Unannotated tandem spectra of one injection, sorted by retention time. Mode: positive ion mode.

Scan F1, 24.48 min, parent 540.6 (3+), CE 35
- strong (above 40% of base peak): 327.4	394.5	402.4	407.4	428.7	455.3	456.1	458.6	485.2	522.1	523.1	736.2
- medium (10-40%): 224.1	347.2	399.4	409.2	423.7	453.0	469.3	477.3	478.3	482.3	486.9	498.7	527.1	679.3	870.8
- weak (below 10%): 491.1

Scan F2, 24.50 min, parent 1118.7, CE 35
- strong (above 40% of base peak): 659.9	894.5	1083.6	1100.7
- medium (10-40%): 862.3	989.1

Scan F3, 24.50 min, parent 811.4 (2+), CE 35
- strong (above 40% of base peak): 680.2	736.7
- medium (10-40%): 666.2	681.0	723.1	737.4	788.5	1164.6	1165.6
- weak (below 10%): 667.1	722.3	727.9	787.8	793.3	794.0	801.8	994.5	1065.4	1066.4	1166.5	1221.6	1222.6

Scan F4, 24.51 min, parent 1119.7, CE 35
- strong (above 40% of base peak): 494.6	666.8	891.1	1070.3
- medium (10-40%): 396.5	731.1	811.1	925.1	938.9

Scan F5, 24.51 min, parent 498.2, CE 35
- strong (above 40% of base peak): 219.1	336.1
- medium (10-40%): 335.4	369.0	380.8
- weak (below 10%): 142.1	201.0	207.1	259.3	292.2	302.1

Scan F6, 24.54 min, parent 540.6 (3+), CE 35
- strong (above 40% of base peak): 411.8	440.9	445.1	460.0	462.4	497.3	512.0	522.9	523.8	871.3
- medium (10-40%): 175.9	211.3	223.9	268.4	347.1	349.1	378.4	381.2	435.2	459.3	479.9	481.0	499.4	505.4	513.1	525.1	736.3	905.4

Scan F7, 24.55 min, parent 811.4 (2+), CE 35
- strong (above 40% of base peak): 736.6
- medium (10-40%): 679.7	680.5	737.5	788.1	1164.5
- weak (below 10%): 665.8	666.6	722.3	723.1	727.7	789.0	793.2	794.1	801.7	994.2	1065.5	1066.6	1165.5	1166.6	1221.6	1222.6

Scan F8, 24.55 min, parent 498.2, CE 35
- strong (above 40% of base peak): 219.0	336.1
- medium (10-40%): 335.4	369.1	381.0
- weak (below 10%): 201.1	207.0	259.1	292.2	302.1	480.1

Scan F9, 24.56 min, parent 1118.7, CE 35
- strong (above 40% of base peak): 682.3	924.8	1101.7
- medium (10-40%): 740.2

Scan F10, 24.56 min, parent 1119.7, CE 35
- strong (above 40% of base peak): 822.5	1099.1
- medium (10-40%): 370.3	909.6	910.3	925.4
- weak (below 10%): 766.2	908.3	988.1

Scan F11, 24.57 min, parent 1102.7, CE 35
- strong (above 40% of base peak): 665.2	666.2
- medium (10-40%): 339.1	485.3	486.3	607.3	647.3	648.4	892.3	1043.4	1044.4	1083.6	1084.5
- weak (below 10%): 372.3	391.2	504.3	608.3	632.3	745.3	746.3	834.5	891.4	893.5	970.5	971.6	988.7	989.5	1074.5

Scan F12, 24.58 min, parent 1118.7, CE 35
- strong (above 40% of base peak): 492.2	681.1	821.4	822.0	873.2	961.4	962.9	1090.0
- medium (10-40%): 615.6	1074.9
- weak (below 10%): 894.5

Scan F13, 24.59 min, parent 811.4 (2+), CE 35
- strong (above 40% of base peak): 680.2	736.7
- medium (10-40%): 666.2	681.0	722.9	737.5	788.8	1164.5	1165.5
- weak (below 10%): 667.0	723.6	728.2	788.1	793.4	794.4	801.7	994.4	1065.5	1066.5	1166.6	1221.5	1222.6	1223.6

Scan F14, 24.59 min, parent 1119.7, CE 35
- strong (above 40% of base peak): 785.1	975.8	1105.9
- medium (10-40%): 363.2	788.7	822.7	895.1	925.2	954.8	984.3	1052.2	1068.1	1101.1
- weak (below 10%): 664.3	731.3	819.3	957.0

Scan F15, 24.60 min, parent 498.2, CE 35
- strong (above 40% of base peak): 219.0	335.9
- medium (10-40%): 369.1
- weak (below 10%): 142.2	143.2	201.1	207.0	257.2	259.2	292.2	302.1	318.2	380.5	381.2	480.3

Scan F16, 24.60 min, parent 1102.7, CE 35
- strong (above 40% of base peak): 665.3	666.3
- medium (10-40%): 485.3	486.2	647.3	648.2	892.4	1043.4	1044.5	1083.6	1084.6
- weak (below 10%): 339.2	372.2	391.2	487.3	504.1	598.3	607.4	608.3	632.2	745.3	875.3	891.4	893.4	970.3	971.5	989.5

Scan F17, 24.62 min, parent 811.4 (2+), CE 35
- strong (above 40% of base peak): 680.0	736.6
- medium (10-40%): 666.5	722.7	737.4	788.5	1164.5	1165.5
- weak (below 10%): 665.8	680.9	723.4	727.9	787.8	793.1	794.1	801.8	994.5	1065.5	1221.5	1222.7

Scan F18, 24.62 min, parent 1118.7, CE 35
- strong (above 40% of base peak): 556.8
- medium (10-40%): 425.5	501.3	514.4	969.6

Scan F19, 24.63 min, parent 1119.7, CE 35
- strong (above 40% of base peak): 857.1	920.8	925.6	1013.0
- medium (10-40%): 724.9	753.7	995.0

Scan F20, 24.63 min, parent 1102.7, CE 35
- strong (above 40% of base peak): 647.2	665.3	666.3	1084.7
- medium (10-40%): 339.1	485.3	486.2	607.2	648.3	892.4	1043.6	1044.5	1083.8
- weak (below 10%): 340.2	487.3	504.3	505.3	514.2	536.3	608.4	632.4	746.4	834.3	891.5	893.4	971.4	989.5	1074.4

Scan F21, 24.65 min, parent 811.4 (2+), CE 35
- strong (above 40% of base peak): 680.2	736.7
- medium (10-40%): 722.8	737.5	788.2	1164.5	1165.6
- weak (below 10%): 665.8	666.6	681.1	723.5	789.0	793.2	794.0	801.8	994.6	1065.5	1066.5	1166.5	1221.7	1222.8

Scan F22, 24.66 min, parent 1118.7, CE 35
- strong (above 40% of base peak): 537.3	690.5	732.2	961.4	990.8	1056.4	1091.0
- weak (below 10%): 1100.2

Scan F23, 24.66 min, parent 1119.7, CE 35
- strong (above 40% of base peak): 366.7	498.3	722.8	895.5	993.5	1072.1	1074.0	1094.9	1103.2
- medium (10-40%): 350.4	543.4	750.9	819.8	879.4	1019.1	1100.9
- weak (below 10%): 500.2

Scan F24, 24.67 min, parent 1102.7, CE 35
- strong (above 40% of base peak): 665.3	666.3	1084.7
- medium (10-40%): 485.3	486.3	647.3	648.5	892.4	893.4	1044.5	1083.7
- weak (below 10%): 339.2	372.2	391.2	487.1	514.3	536.6	598.3	607.2	608.4	632.2	745.3	746.4	891.2	971.3	989.6	1043.6	1074.4

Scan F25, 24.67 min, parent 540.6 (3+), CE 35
- strong (above 40% of base peak): 174.0	318.3	327.2	411.5	415.3	440.0	447.2	459.9	472.0	483.0	485.1	522.3	523.2	690.7	735.5	736.4
- medium (10-40%): 167.3	335.0	346.4	377.2	387.1	479.5	525.0	530.8	585.3	680.2	812.6	922.6

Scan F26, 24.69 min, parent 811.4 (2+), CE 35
- strong (above 40% of base peak): 680.1	736.4	737.0
- medium (10-40%): 666.1	681.0	722.6	787.8	788.5	793.2	794.0	801.7	1164.5	1165.5
- weak (below 10%): 308.2	456.2	666.9	723.6	727.8	994.5	995.5	1065.5	1066.6	1166.5	1221.6	1222.6

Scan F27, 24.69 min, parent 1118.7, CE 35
- strong (above 40% of base peak): 1007.2
- medium (10-40%): 660.3	1005.1	1033.5	1074.4	1099.6	1100.5
- weak (below 10%): 502.8

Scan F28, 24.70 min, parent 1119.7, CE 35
- strong (above 40% of base peak): 569.1	895.0	1021.6
- medium (10-40%): 765.7	894.1	921.1	1043.0

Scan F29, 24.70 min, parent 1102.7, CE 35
- strong (above 40% of base peak): 665.3	666.3
- medium (10-40%): 485.4	486.3	647.3	648.3	892.4	1043.4	1044.4	1083.5	1084.5
- weak (below 10%): 339.2	372.2	487.3	504.2	514.2	536.3	598.4	607.3	608.3	746.4	891.6	893.4	970.4	971.4	989.5	1074.0	1074.7

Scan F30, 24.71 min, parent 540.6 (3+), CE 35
- strong (above 40% of base peak): 736.4
- medium (10-40%): 327.2	449.0	480.9	496.9	505.9	522.2	533.4	566.2	643.7
- weak (below 10%): 162.9	221.4	408.5	495.8	508.0	704.8	719.4
